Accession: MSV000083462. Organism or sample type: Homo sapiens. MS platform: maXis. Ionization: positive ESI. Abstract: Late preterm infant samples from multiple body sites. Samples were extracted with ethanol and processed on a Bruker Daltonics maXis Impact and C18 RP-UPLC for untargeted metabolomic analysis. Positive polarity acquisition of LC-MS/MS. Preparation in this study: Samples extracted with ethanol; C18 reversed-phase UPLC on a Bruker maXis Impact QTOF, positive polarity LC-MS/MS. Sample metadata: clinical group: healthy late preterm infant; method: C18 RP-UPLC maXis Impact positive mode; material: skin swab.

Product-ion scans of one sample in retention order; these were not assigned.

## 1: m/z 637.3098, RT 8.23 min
|mz|INTENSITY|
|:-:|:-:|
|581.2453|999|
|637.3091|404|
|393.0879|308|
|525.1841|299|
|582.2488|285|
|337.0249|249|
|526.1854|91|
|394.0907|61|
|583.2539|60|
|338.0280|52|
|337.1057|47|
|147.1188|45|
|469.1168|40|
|325.1997|35|

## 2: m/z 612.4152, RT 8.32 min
|mz|INTENSITY|
|:-:|:-:|
|612.4155|999|
|337.1026|29|
|315.0998|28|

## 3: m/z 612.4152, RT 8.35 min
|mz|INTENSITY|
|:-:|:-:|
|612.4154|999|
|175.1299|28|
|337.1074|27|
|283.2673|27|
|609.4225|25|
|269.1412|25|
|610.4193|25|

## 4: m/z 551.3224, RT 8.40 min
|mz|INTENSITY|
|:-:|:-:|
|551.3187|999|
|477.2418|96|
|337.1024|94|
|338.1093|81|
|549.3076|72|
|495.2576|56|
|449.2513|49|

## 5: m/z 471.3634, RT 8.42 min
|mz|INTENSITY|
|:-:|:-:|
|471.3663|999|
|307.1136|119|
|251.0426|85|
|363.1704|48|
|469.3375|47|

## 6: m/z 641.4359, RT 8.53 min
|mz|INTENSITY|
|:-:|:-:|
|641.4368|999|
|325.2001|96|
|337.1061|89|
|639.3858|37|
|313.1971|35|
|175.1337|29|

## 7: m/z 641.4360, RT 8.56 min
|mz|INTENSITY|
|:-:|:-:|
|641.4353|999|
|325.1947|51|
|337.1063|51|

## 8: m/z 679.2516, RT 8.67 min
|mz|INTENSITY|
|:-:|:-:|
|365.1356|999|
|337.1047|451|
|366.1413|320|
|338.1084|112|
|677.4588|43|
|367.1390|23|
|677.4086|16|
|243.0970|15|

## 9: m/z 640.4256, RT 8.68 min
|mz|INTENSITY|
|:-:|:-:|
|640.4285|999|
|337.1060|224|
|325.2002|102|
|637.3569|92|
|637.5240|88|

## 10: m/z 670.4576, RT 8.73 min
|mz|INTENSITY|
|:-:|:-:|
|670.4550|999|
|667.4120|103|
|667.5102|76|
|668.4043|36|

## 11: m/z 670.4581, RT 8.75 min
|mz|INTENSITY|
|:-:|:-:|
|670.4576|999|
|667.4211|33|
|175.1330|24|
|365.1363|22|
|668.4071|22|
|667.5057|21|
|233.1771|19|

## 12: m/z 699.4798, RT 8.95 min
|mz|INTENSITY|
|:-:|:-:|
|699.4774|999|
|384.3232|24|
|117.0921|21|
|337.1098|21|
|389.2523|19|
|233.1764|18|
|99.0832|17|

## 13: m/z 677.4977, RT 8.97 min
|mz|INTENSITY|
|:-:|:-:|
|365.1377|999|
|337.1046|538|
|366.1416|217|
|175.1336|85|
|338.1099|83|
|117.0904|50|
|137.1100|28|
|233.1751|27|
|99.0807|25|
|108.0887|21|
|157.1250|21|
|337.0508|18|
|675.4621|15|

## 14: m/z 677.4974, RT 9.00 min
|mz|INTENSITY|
|:-:|:-:|
|365.1374|999|
|337.1066|449|
|366.1428|190|
|338.1056|60|
|117.0932|57|
|108.0878|50|
|137.1068|38|
|99.0824|30|
|87.0465|23|
|157.1224|22|
|674.4818|21|
|367.1418|21|
|677.5013|19|
|675.4895|19|

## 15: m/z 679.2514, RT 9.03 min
|mz|INTENSITY|
|:-:|:-:|
|365.1363|999|
|337.1051|550|
|366.1379|220|
|338.1062|79|
|108.0860|50|
|115.0768|41|
|367.1431|40|
|117.0920|38|
|175.1293|38|
|87.0455|34|
|677.4467|33|
|157.1247|27|
|339.1072|27|
|233.1730|19|

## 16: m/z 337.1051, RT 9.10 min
|mz|INTENSITY|
|:-:|:-:|
|337.1051|999|
|298.3141|107|

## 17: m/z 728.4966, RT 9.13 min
|mz|INTENSITY|
|:-:|:-:|
|728.4996|999|
|725.8329|420|
|725.4984|391|
|726.1691|345|
|726.5048|170|
|726.8301|34|
|621.4220|31|
|331.2109|24|
|117.0893|24|
|337.1118|22|
|563.3746|20|

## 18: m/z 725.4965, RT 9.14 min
|mz|INTENSITY|
|:-:|:-:|
|725.4963|999|
|723.6017|172|
|389.2495|110|
|563.3700|98|
|175.1353|92|
|447.2923|74|
|621.4250|72|
|409.2692|71|
|186.1181|64|
|467.3063|62|
|722.5790|60|
|313.1974|58|
|723.3972|57|
|117.0933|56|

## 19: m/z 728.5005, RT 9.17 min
|mz|INTENSITY|
|:-:|:-:|
|728.4979|999|
|725.8302|260|
|725.4979|175|
|726.1650|163|
|726.4995|67|
|726.8356|26|
|621.4177|19|
|724.9829|14|
|175.1270|13|
|447.2927|13|
|389.2474|13|
|117.0927|12|
|563.3846|11|
|505.3340|11|

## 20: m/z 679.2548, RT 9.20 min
|mz|INTENSITY|
|:-:|:-:|
|365.1363|999|
|337.1052|515|
|366.1396|204|
|338.1096|80|
|645.6254|74|
|381.3874|66|
|646.6427|43|
|677.3979|37|
|367.1441|36|
|365.0508|29|

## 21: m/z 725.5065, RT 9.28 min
|mz|INTENSITY|
|:-:|:-:|
|725.4969|999|
|117.0932|178|
|723.3948|144|
|337.1048|83|
|621.4193|67|
|467.3223|63|
|380.2422|62|

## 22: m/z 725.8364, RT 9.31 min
|mz|INTENSITY|
|:-:|:-:|
|725.8298|999|
|117.0921|83|
|723.3918|69|
|337.1105|65|
|215.1430|63|
|679.4587|56|

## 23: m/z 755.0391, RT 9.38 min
|mz|INTENSITY|
|:-:|:-:|
|447.2947|999|
|505.3397|989|
|389.2602|965|
|621.4200|718|
|175.1330|597|
|563.3734|572|
|117.0936|534|
|59.0529|470|
|331.2112|461|
|337.1039|446|
|679.4669|422|
|186.1261|417|
|115.0745|407|
|215.1396|373|

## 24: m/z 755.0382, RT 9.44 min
|mz|INTENSITY|
|:-:|:-:|
|621.4235|999|
|337.1039|835|
|505.3369|597|
|679.4602|591|
|563.3685|585|
|389.2581|542|
|99.0817|536|
|117.0901|505|
|447.3059|493|
|157.1077|463|

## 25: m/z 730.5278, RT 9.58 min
|mz|INTENSITY|
|:-:|:-:|
|727.4712|999|
|727.9781|823|
|728.4804|369|
|728.9846|183|
|108.0878|115|
|117.0919|102|
|175.1349|81|
|115.0778|69|
|679.4535|63|
|195.1512|60|
|233.1765|58|
|157.1218|57|
|447.2959|55|
|621.4288|51|

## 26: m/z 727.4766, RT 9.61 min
|mz|INTENSITY|
|:-:|:-:|
|727.4725|999|
|725.4915|633|
|725.8307|472|
|137.1072|144|
|87.0460|129|
|108.0863|126|
|233.1765|118|
|117.0893|115|
|505.3338|71|
|563.3861|67|
|175.1302|55|
|447.2964|55|
|487.3343|54|

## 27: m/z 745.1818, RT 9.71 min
|mz|INTENSITY|
|:-:|:-:|
|745.1796|999|
|496.3310|67|
|337.1024|64|
|467.3129|45|
|359.2048|43|

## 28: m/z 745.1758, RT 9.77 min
|mz|INTENSITY|
|:-:|:-:|
|745.1836|999|
|380.2435|75|
|337.1097|57|
|87.0432|56|
|117.0932|54|
|232.1105|42|
|186.1250|40|
|467.8205|40|
|157.1237|39|
|621.4186|39|
|679.4601|38|
|591.3756|36|

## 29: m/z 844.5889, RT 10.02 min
|mz|INTENSITY|
|:-:|:-:|
|844.5826|999|
|845.0845|992|
|844.0760|112|
|843.5731|100|
|844.4524|28|

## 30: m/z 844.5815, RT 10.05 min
|mz|INTENSITY|
|:-:|:-:|
|844.5834|999|
|337.1078|81|
|505.3293|45|
|175.1312|32|

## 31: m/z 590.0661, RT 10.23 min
|mz|INTENSITY|
|:-:|:-:|
|590.0655|999|
|174.0702|59|
|203.0932|52|
|232.1129|39|
|559.0188|39|

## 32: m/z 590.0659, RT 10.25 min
|mz|INTENSITY|
|:-:|:-:|
|590.0615|999|
|232.1139|51|
|310.3134|48|

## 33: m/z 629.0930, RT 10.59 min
|mz|INTENSITY|
|:-:|:-:|
|629.0941|999|
|447.2981|52|
|380.2436|36|
|505.3318|32|

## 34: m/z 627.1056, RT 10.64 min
|mz|INTENSITY|
|:-:|:-:|
|624.0341|999|
|625.0381|134|
|623.0288|85|
|542.0114|80|
|174.0738|38|
|232.1095|36|
|447.2968|35|
|621.4141|35|
|563.3716|33|
|438.2986|32|
|261.1476|31|
|117.0920|31|
|477.9914|30|
|249.0585|29|

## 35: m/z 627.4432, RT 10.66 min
|mz|INTENSITY|
|:-:|:-:|
|624.0333|999|
|625.0331|136|
|563.3788|82|
|542.0215|68|
|232.1129|60|
|467.3078|59|
|438.2847|58|
|505.3348|53|
|621.4199|53|
|409.7616|52|
|623.0324|51|
|249.0591|46|
|174.0724|45|
|389.2497|44|

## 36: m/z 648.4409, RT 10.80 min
|mz|INTENSITY|
|:-:|:-:|
|648.4388|999|
|337.1053|656|
|563.3822|51|
|621.4189|46|
|389.2478|43|
|338.0927|41|
|467.3009|38|
|505.3263|36|
|380.2534|33|

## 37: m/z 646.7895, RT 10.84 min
|mz|INTENSITY|
|:-:|:-:|
|337.1029|999|
|505.3363|298|
|203.0938|181|
|447.2942|160|
|338.1114|151|
|371.2430|151|
|563.3710|151|
|409.2695|143|
|389.2529|141|
|467.3061|129|
|409.7670|128|
|438.2867|124|
|204.0920|116|
|448.3019|114|

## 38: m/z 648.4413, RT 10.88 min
|mz|INTENSITY|
|:-:|:-:|
|648.4424|999|
|337.1052|212|
|438.2910|55|
|563.3761|36|
|447.2950|36|
|505.3340|32|
|409.2710|31|
|467.3040|27|
|338.1089|26|
|621.4189|24|
|438.7923|20|
|506.3302|19|
|117.0916|19|
|157.1231|17|

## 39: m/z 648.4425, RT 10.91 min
|mz|INTENSITY|
|:-:|:-:|
|648.4417|999|
|337.1052|168|
|409.2710|46|
|621.4138|35|
|563.3752|28|
|496.3327|26|
|447.2914|24|
|186.1265|22|
|389.2626|22|
|438.2827|20|
|175.1314|19|
|439.2888|19|
|506.3437|19|
|467.8094|19|

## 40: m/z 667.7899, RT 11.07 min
|mz|INTENSITY|
|:-:|:-:|
|667.7901|999|
|409.2731|56|
|467.3078|53|
|438.2833|52|
|496.3275|41|
|389.2516|38|
|447.2923|36|
|380.2459|36|
|621.4316|34|
|563.3682|33|
|496.8319|31|
|622.4298|30|
|505.3467|29|
|351.2247|28|

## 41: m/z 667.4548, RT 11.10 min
|mz|INTENSITY|
|:-:|:-:|
|667.4525|999|
|447.2893|68|
|505.3353|60|
|409.2723|56|
|117.0928|55|
|525.3547|45|
|621.4183|44|
|438.2867|42|
|467.8143|40|
|389.2562|36|
|174.0730|35|
|175.1314|34|
|331.2057|34|
|496.3346|33|

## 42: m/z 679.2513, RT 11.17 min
|mz|INTENSITY|
|:-:|:-:|
|365.1366|999|
|337.1038|514|
|366.1414|335|
|677.4103|138|
|288.8802|102|
|338.1060|75|
|270.8678|65|

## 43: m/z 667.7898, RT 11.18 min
|mz|INTENSITY|
|:-:|:-:|
|667.7873|999|
|447.2957|53|
|621.4196|48|
|505.3340|44|
|389.2522|42|
|409.2692|37|
|563.3793|35|
|438.2868|29|
|622.4269|28|
|438.7874|26|
|467.3083|26|
|525.3535|25|
|351.7283|24|
|157.1022|21|

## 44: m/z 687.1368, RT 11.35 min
|mz|INTENSITY|
|:-:|:-:|
|687.1364|999|
|380.2414|79|
|438.2875|77|
|679.4639|60|
|525.3470|56|
|447.2944|55|
|409.2679|50|
|389.2522|50|
|496.3187|48|
|563.3777|46|
|409.7746|42|
|337.1011|42|
|554.3710|40|
|505.3359|37|

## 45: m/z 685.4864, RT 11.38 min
|mz|INTENSITY|
|:-:|:-:|
|563.3809|999|
|496.8335|892|
|438.2857|885|
|496.3298|731|
|409.2654|728|
|467.3141|724|
|621.4175|599|
|117.0925|592|
|447.2946|567|
|380.2476|553|
|679.4546|507|
|525.3542|457|
|157.1237|450|
|680.4605|442|

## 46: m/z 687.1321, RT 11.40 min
|mz|INTENSITY|
|:-:|:-:|
|687.1376|999|
|447.2939|88|
|467.3062|77|
|438.2873|62|
|409.2667|61|
|380.2476|60|
|389.2533|51|
|505.3370|47|
|117.0914|46|
|563.3768|45|
|621.4115|43|
|679.4636|42|
|622.4161|37|
|496.3277|37|

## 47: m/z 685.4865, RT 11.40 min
|mz|INTENSITY|
|:-:|:-:|
|438.2893|999|
|505.3346|843|
|621.4198|815|
|467.3071|757|
|447.2901|749|
|389.2520|612|
|563.3763|604|
|409.2659|587|
|467.8068|579|
|679.4622|537|
|409.7651|487|
|117.0911|465|
|175.1314|392|
|313.1996|376|

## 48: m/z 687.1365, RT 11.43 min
|mz|INTENSITY|
|:-:|:-:|
|687.1352|999|
|438.2859|63|
|496.3334|62|
|467.3105|61|
|389.2523|54|
|117.0912|53|
|351.2242|52|
|505.3265|50|
|679.4672|44|
|380.2494|42|
|409.2711|38|
|525.3557|38|
|371.2418|37|
|621.4166|37|

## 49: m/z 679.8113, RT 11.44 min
|mz|INTENSITY|
|:-:|:-:|
|365.1363|999|
|337.1073|386|
|366.1394|166|
|389.2508|150|
|467.3097|143|
|409.2706|130|
|438.2908|129|
|677.4044|118|
|505.3333|116|
|496.3311|110|
|467.8159|108|
|621.4236|102|
|438.7874|100|
|525.3553|97|

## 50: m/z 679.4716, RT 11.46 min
|mz|INTENSITY|
|:-:|:-:|
|365.1354|999|
|337.1061|442|
|366.1398|211|
|438.2865|146|
|467.3075|132|
|505.3362|127|
|380.2476|117|
|338.1083|116|
|117.0917|110|
|409.2664|106|
|447.3022|90|
|525.3475|86|
|677.4113|82|
|496.3341|81|

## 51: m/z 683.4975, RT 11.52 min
|mz|INTENSITY|
|:-:|:-:|
|447.2933|999|
|409.2708|981|
|438.2849|936|
|380.2488|928|
|679.4533|794|
|389.2478|781|
|366.1394|769|
|117.0921|690|
|365.1310|680|
|467.3099|665|
|621.4163|655|
|467.8113|650|
|505.3338|632|
|525.3457|632|

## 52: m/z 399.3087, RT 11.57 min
|mz|INTENSITY|
|:-:|:-:|
|399.3089|999|
|115.9646|188|

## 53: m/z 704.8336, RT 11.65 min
|mz|INTENSITY|
|:-:|:-:|
|365.1367|999|
|366.1376|174|
|447.2878|141|
|505.3305|134|
|467.3076|123|
|380.2459|120|
|679.4652|116|
|117.0937|115|
|389.2473|98|
|438.7865|90|
|496.8378|85|
|438.2853|80|
|157.1220|75|
|409.2756|71|

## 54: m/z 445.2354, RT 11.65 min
|mz|INTENSITY|
|:-:|:-:|
|443.3355|999|
|445.2327|337|
|389.1655|92|
|259.0369|87|
|333.1102|58|
|315.0988|57|
|179.0662|55|
|353.8197|48|

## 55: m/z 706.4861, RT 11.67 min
|mz|INTENSITY|
|:-:|:-:|
|706.4850|999|
|365.1367|453|
|467.3093|84|
|438.2851|81|
|366.1370|65|
|389.2513|58|
|679.4659|55|
|409.2605|53|
|380.2458|49|
|621.4208|49|
|563.3837|48|
|525.3492|44|
|496.3327|41|
|175.1363|40|

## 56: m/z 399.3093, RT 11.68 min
|mz|INTENSITY|
|:-:|:-:|
|399.3089|999|
|116.9726|111|
|115.9654|97|
|133.9739|90|
|311.9484|49|

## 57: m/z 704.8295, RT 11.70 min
|mz|INTENSITY|
|:-:|:-:|
|365.1379|999|
|409.2687|263|
|679.4636|226|
|438.2865|219|
|467.3079|211|
|621.4163|196|
|525.3511|183|
|622.4244|166|
|351.2235|163|
|563.3777|156|
|447.2905|151|
|467.8082|148|
|380.2437|146|
|496.3360|146|

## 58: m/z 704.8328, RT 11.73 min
|mz|INTENSITY|
|:-:|:-:|
|365.1349|999|
|409.2683|462|
|679.4559|456|
|380.2446|428|
|447.2933|419|
|467.3135|349|
|621.4236|348|
|117.0912|347|
|467.8136|300|
|438.2907|286|
|175.1353|270|
|389.2542|249|
|496.3271|249|
|554.3726|235|

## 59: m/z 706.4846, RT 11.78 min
|mz|INTENSITY|
|:-:|:-:|
|706.4851|999|
|365.1366|142|
|467.3070|77|
|438.2871|76|
|447.2924|73|
|679.4584|54|
|505.3347|50|
|496.3342|49|
|380.2483|45|
|409.2665|41|
|621.4156|40|
|467.8161|37|
|563.3757|36|
|438.7859|34|

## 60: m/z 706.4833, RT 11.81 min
|mz|INTENSITY|
|:-:|:-:|
|706.4852|999|
|365.1359|159|
|438.2859|78|
|525.3492|59|
|467.3066|53|
|496.3327|53|
|409.2654|52|
|380.2421|44|
|621.4204|40|
|563.3772|38|
|447.2939|38|
|389.2490|33|
|505.3292|33|
|438.7959|32|

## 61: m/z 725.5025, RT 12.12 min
|mz|INTENSITY|
|:-:|:-:|
|725.4965|999|
|438.2857|39|
|621.4261|34|
|337.1047|32|

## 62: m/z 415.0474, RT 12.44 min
|mz|INTENSITY|
|:-:|:-:|
|149.0598|999|
|283.0259|277|
|105.0352|189|
|238.9998|145|
|212.9857|117|
|150.0628|104|
|150.9848|91|
|168.9935|62|
|195.0103|48|
|220.9917|45|
|230.9939|45|
|265.0158|40|
|194.9781|39|
|177.0014|33|

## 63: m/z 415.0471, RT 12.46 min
|mz|INTENSITY|
|:-:|:-:|
|149.0604|999|
|105.0345|305|
|283.0248|261|
|239.0007|218|
|150.0619|135|
|212.9830|111|
|150.9843|109|
|195.0119|86|
|265.0131|56|
|168.9933|50|
|194.9693|44|
|106.0390|43|
|284.0284|41|
|220.9880|40|
